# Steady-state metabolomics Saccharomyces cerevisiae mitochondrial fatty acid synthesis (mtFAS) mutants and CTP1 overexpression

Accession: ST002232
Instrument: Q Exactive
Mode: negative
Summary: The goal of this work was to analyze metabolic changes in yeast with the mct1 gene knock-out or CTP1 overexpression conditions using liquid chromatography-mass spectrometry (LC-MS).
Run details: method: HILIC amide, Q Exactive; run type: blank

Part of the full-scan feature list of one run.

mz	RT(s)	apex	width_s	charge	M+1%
122.036	646	1.2e6	1	-	-
146.966	646	1.4e6	3	-	-
83.025	647	9.4e5	3	-	-
85.005	649	1.6e6	1	-	-
146.966	650	1.4e6	2	-	-
109.041	651	2.8e6	2	1	5
83.025	651	2.0e6	2	-	-
91.030	651	1.8e6	2	1	6
93.010	651	1.6e6	2	-	-
132.057	651	1.5e6	2	1	9
134.036	651	1.5e6	2	1	5
122.036	651	1.5e6	2	1	5
130.041	651	1.3e6	2	1	6
148.052	651	1.2e6	2	-	-
107.037	651	1.2e6	2	-	-
120.057	651	1.1e6	2	-	-
131.037	651	9.5e5	2	1	5
124.052	651	9.4e5	2	-	-
92.026	651	9.1e5	2	-	-
136.052	651	9.0e5	2	-	-
98.025	652	1.7e6	1	1	4
75.009	652	1.1e6	2	-	-
194.906	654	2.9e6	9	-	-
146.966	655	1.3e6	2	-	-
109.041	659	1.2e6	2	-	-
109.041	663	1.3e6	2	-	-
98.025	663	1.1e6	2	1	4
83.025	663	9.9e5	2	-	-
106.041	663	3.1e6	2	-	-
85.004	664	1.7e6	2	-	-
146.966	664	1.2e6	4	-	-
85.005	665	1.2e6	1	-	-
85.004	671	1.7e6	1	-	-
146.966	673	1.1e6	2	-	-
106.041	674	3.1e6	2	1	6
83.025	674	9.6e5	3	1	4
98.025	678	1.2e6	1	1	4
109.041	678	1.1e6	3	-	-
83.025	678	8.8e5	3	-	-
85.004	679	1.5e6	10	-	-
146.966	692	1.1e6	4	-	-
106.041	693	2.6e6	5	1	6
194.906	694	3.1e6	5	-	-
146.966	697	1.1e6	2	-	-
85.004	697	1.5e6	3	-	-
106.041	701	1.9e6	1	-	-
146.966	701	1.0e6	2	-	-
85.005	702	1.1e6	2	-	-
85.005	705	1.1e6	1	-	-
146.966	706	9.9e5	3	-	-
85.004	707	1.5e6	6	-	-
146.966	710	9.8e5	4	-	-
117.929	710	8.9e5	4	1	7
106.041	711	2.1e6	2	1	6
85.005	712	1.2e6	2	-	-
85.004	715	1.4e6	3	-	-
106.041	721	3.5e6	2	1	5
109.041	721	1.0e6	2	-	-
85.004	722	1.4e6	2	-	-
146.966	724	9.5e5	9	-	-
85.004	724	1.1e6	3	-	-
96.960	731	1.3e6	2	-	-
96.960	734	1.8e6	7	-	-
135.895	734	9.4e5	18	-	-
217.003	763	1.8e6	69	1	7
188.972	766	1.0e6	61	-	-
202.988	766	2.1e6	66	-	-
314.930	793	1.0e6	160	-	-
236.953	794	2.6e6	185	-	-
158.893	799	1.3e6	213	-	-
272.883	801	2.6e6	148	-	-
159.894	802	2.2e6	219	-	-
160.893	803	2.3e6	219	-	-
162.894	803	3.3e6	220	-	-
156.895	803	2.0e6	212	-	-
164.896	807	1.4e6	218	-	-
106.041	808	1.5e6	7	-	-
117.929	811	1.8e6	196	-	-
195.906	811	2.3e6	162	-	-
161.894	814	1.3e6	216	-	-
106.041	840	1.1e6	11	-	-
106.041	885	1.2e6	4	-	-
237.871	924	4.1e6	16	-	-
234.872	924	3.9e6	16	-	-
99.926	924	2.8e6	8	-	-
236.870	924	2.6e6	15	-	-
154.948	924	1.7e6	11	-	-
159.939	924	1.1e6	9	-	-
239.871	925	2.5e6	16	-	-
172.958	926	1.9e6	13	-	-
196.994	926	1.1e6	13	-	-
242.873	926	2.4e6	16	-	-
75.009	968	2.8e6	1	-	-
98.025	968	1.0e6	1	-	-
134.895	969	4.3e6	28	-	-
236.953	969	2.9e6	28	-	-
272.883	969	2.6e6	26	-	-
195.906	969	2.2e6	32	1	9
136.892	969	1.4e6	27	-	-
314.930	969	8.7e5	25	-	-
75.009	972	2.6e6	1	-	-
98.025	972	1.5e6	1	-	-
75.009	973	2.4e6	1	-	-
98.025	973	1.3e6	1	-	-
75.009	976	1.4e6	2	-	-
98.025	978	1.1e6	1	-	-
75.009	979	2.1e6	1	-	-
98.025	979	1.1e6	1	-	-
75.009	980	2.1e6	1	-	-
98.025	980	1.2e6	1	-	-
98.025	984	1.5e6	3	-	-
75.009	988	1.8e6	2	-	-
98.025	988	1.2e6	3	-	-
134.895	989	3.1e6	1	1	1
236.953	989	2.2e6	1	-	-
272.883	989	1.9e6	1	-	-
195.906	989	1.6e6	1	1	9
75.009	990	1.9e6	3	-	-
98.025	990	1.3e6	9	-	-
85.004	990	1.0e6	5	-	-
75.009	998	2.3e6	1	-	-
85.004	998	1.1e6	5	-	-
75.009	1004	1.9e6	4	-	-
85.005	1005	9.8e5	2	-	-
98.025	1010	1.2e6	10	-	-
75.009	1013	2.1e6	3	-	-
75.009	1015	2.0e6	6	-	-
85.004	1018	1.0e6	6	-	-
98.025	1024	1.3e6	7	-	-
85.004	1029	8.7e5	5	-	-
75.009	1030	1.6e6	3	-	-
236.953	1032	2.1e6	7	-	-
117.929	1033	1.1e6	7	1	6
117.020	1034	1.1e6	1	-	-
117.929	1038	9.0e5	2	-	-
75.009	1038	1.9e6	4	-	-
98.025	1039	1.0e6	7	-	-
134.895	1040	3.3e6	3	-	-
272.883	1040	2.1e6	2	-	-
236.953	1040	2.1e6	2	-	-
195.906	1040	1.7e6	2	1	10
117.929	1040	1.1e6	3	-	-
136.892	1040	9.6e5	3	-	-
75.009	1043	1.7e6	3	-	-
98.025	1043	1.1e6	7	-	-
85.004	1043	9.0e5	2	-	-
75.009	1045	2.1e6	2	-	-
75.009	1048	2.1e6	3	-	-
75.009	1049	1.2e6	1	-	-
134.895	1051	3.4e6	3	1	1
236.953	1051	2.2e6	3	-	-
272.883	1051	2.2e6	3	-	-
195.906	1051	1.8e6	3	1	9
117.929	1051	1.3e6	6	-	-
75.009	1056	1.1e6	1	-	-
134.895	1057	3.6e6	1	-	-
272.883	1057	2.4e6	2	-	-
236.953	1057	2.2e6	2	-	-
117.929	1057	1.1e6	2	1	5
136.892	1057	1.1e6	1	-	-
75.009	1058	2.0e6	3	-	-
75.009	1061	2.1e6	2	-	-
75.009	1064	1.9e6	2	-	-
134.895	1068	3.3e6	4	-	-
272.883	1068	2.7e6	4	-	-
236.953	1068	2.3e6	4	-	-
195.906	1068	2.1e6	4	1	9
237.871	1068	1.5e6	9	-	-
234.872	1068	1.4e6	7	-	-
136.892	1068	1.0e6	4	-	-
75.009	1069	2.3e6	4	1	2
134.895	1078	2.8e6	4	1	1
272.883	1078	2.7e6	3	-	-
236.953	1078	2.2e6	3	-	-
195.906	1078	2.0e6	4	1	11
117.929	1078	1.3e6	3	1	7
75.009	1081	2.4e6	4	-	-
98.025	1086	9.5e5	2	1	5
75.009	1087	2.3e6	4	-	-
98.025	1087	8.7e5	3	-	-
75.009	1090	1.6e6	1	-	-
98.025	1094	9.3e5	19	-	-
75.009	1099	1.9e6	3	-	-
75.009	1101	1.1e6	1	-	-
117.929	1102	9.8e5	4	-	-
117.929	1107	1.0e6	16	1	7
75.009	1109	1.9e6	3	-	-
75.009	1122	1.5e6	4	-	-
117.929	1124	1.1e6	9	1	7
75.009	1127	1.3e6	3	-	-
75.009	1135	1.4e6	2	-	-
75.009	1148	1.4e6	3	-	-
75.009	1156	1.3e6	4	-	-
75.009	1157	1.2e6	4	-	-
75.009	1164	1.3e6	5	-	-
75.009	1177	1.4e6	4	-	-
75.009	1182	1.1e6	3	-	-
75.009	1184	1.6e6	3	-	-
75.009	1191	1.1e6	3	-	-
